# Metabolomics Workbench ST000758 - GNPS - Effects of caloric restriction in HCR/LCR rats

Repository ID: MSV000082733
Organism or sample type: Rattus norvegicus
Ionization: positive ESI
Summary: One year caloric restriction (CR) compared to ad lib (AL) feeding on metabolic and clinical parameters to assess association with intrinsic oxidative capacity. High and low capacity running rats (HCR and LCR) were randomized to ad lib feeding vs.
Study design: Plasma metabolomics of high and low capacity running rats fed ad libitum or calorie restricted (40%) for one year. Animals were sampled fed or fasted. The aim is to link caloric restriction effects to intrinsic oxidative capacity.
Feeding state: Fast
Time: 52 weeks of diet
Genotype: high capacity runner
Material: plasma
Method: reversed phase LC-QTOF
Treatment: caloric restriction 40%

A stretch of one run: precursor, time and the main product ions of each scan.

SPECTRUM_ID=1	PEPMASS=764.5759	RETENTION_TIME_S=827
|M/Z|RelativeIntensity|
|---:|---:|
|102.128|119|
|184.074|13|
|579.531|188|
|617.179|25|
|764.569|999|

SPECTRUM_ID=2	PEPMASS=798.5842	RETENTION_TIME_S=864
|M/Z|RelativeIntensity|
|---:|---:|
|149.024|197|
|167.034|54|
|261.146|40|
|279.160|78|
|391.283|999|
|798.589|174|

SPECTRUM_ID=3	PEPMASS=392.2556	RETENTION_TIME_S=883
|M/Z|RelativeIntensity|
|---:|---:|
|149.024|999|
|150.027|509|
|167.034|140|
|168.038|73|
|279.160|40|
|280.163|79|

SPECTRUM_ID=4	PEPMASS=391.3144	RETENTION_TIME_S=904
|M/Z|RelativeIntensity|
|---:|---:|
|149.024|999|
|167.034|129|
|279.159|68|

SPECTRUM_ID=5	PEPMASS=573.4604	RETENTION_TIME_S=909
|M/Z|RelativeIntensity|
|---:|---:|
|59.063|219|
|88.111|14|
|182.190|28|
|183.193|10|
|355.291|10|
|384.320|10|
|413.266|31|
|415.278|26|
|513.174|29|
|538.485|18|
|573.462|999|

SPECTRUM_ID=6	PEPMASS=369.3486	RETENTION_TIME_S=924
|M/Z|RelativeIntensity|
|---:|---:|
|88.113|29|
|135.116|38|
|147.116|51|
|161.133|63|
|164.954|165|
|182.965|66|
|192.960|47|
|221.008|39|
|266.979|674|
|308.992|27|
|311.125|46|
|327.080|42|
|334.285|36|
|369.350|999|

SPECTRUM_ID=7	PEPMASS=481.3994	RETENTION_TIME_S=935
|M/Z|RelativeIntensity|
|---:|---:|
|88.113|826|
|89.117|350|
|90.120|88|
|198.961|100|
|224.058|79|
|256.967|135|
|256.999|290|
|275.012|205|
|300.982|61|
|318.989|47|
|338.977|98|
|361.013|84|
|377.224|52|
|379.017|310|
|420.964|100|
|420.984|54|
|464.383|371|
|481.397|999|

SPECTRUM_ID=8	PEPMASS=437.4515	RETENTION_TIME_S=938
|M/Z|RelativeIntensity|
|---:|---:|
|59.063|59|
|88.113|999|
|149.025|86|
|150.026|43|
|256.964|973|
|274.975|244|
|316.986|131|
|350.348|108|
|377.055|112|
|377.193|155|
|377.243|56|
|377.253|62|
|420.320|282|

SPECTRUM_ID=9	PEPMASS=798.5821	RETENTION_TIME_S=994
|M/Z|RelativeIntensity|
|---:|---:|
|149.023|193|
|167.034|62|
|261.149|45|
|279.158|96|
|391.283|999|
|798.583|135|

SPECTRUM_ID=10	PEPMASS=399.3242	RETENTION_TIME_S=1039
|M/Z|RelativeIntensity|
|---:|---:|
|88.115|29|
|173.096|62|
|199.074|22|
|256.965|161|
|269.191|21|
|274.974|40|
|296.297|27|
|299.161|42|
|338.969|464|
|339.154|77|
|356.972|68|
|356.991|20|
|381.315|208|
|382.363|23|
|382.396|19|
|399.325|999|

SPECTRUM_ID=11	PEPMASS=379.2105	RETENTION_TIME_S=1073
|M/Z|RelativeIntensity|
|---:|---:|
|149.024|999|
|172.942|266|
|182.919|182|
|214.953|903|
|256.878|247|
|256.924|247|
|256.965|293|
|258.874|372|
|258.951|480|
|276.877|256|
|304.895|185|
|318.880|189|
|318.900|396|
|318.932|172|
|318.986|258|
|319.152|602|
|336.994|159|
|362.321|220|

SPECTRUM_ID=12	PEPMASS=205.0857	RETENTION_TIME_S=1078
|M/Z|RelativeIntensity|
|---:|---:|
|84.999|131|
|103.008|286|
|118.087|999|
|127.955|121|
|145.012|220|
|145.054|148|
|145.100|100|
|159.092|160|
|161.096|91|
|163.022|192|
|163.059|121|
|169.967|165|
|170.088|129|
|170.123|83|
|187.081|98|
|187.106|130|
|187.978|92|
|205.083|272|
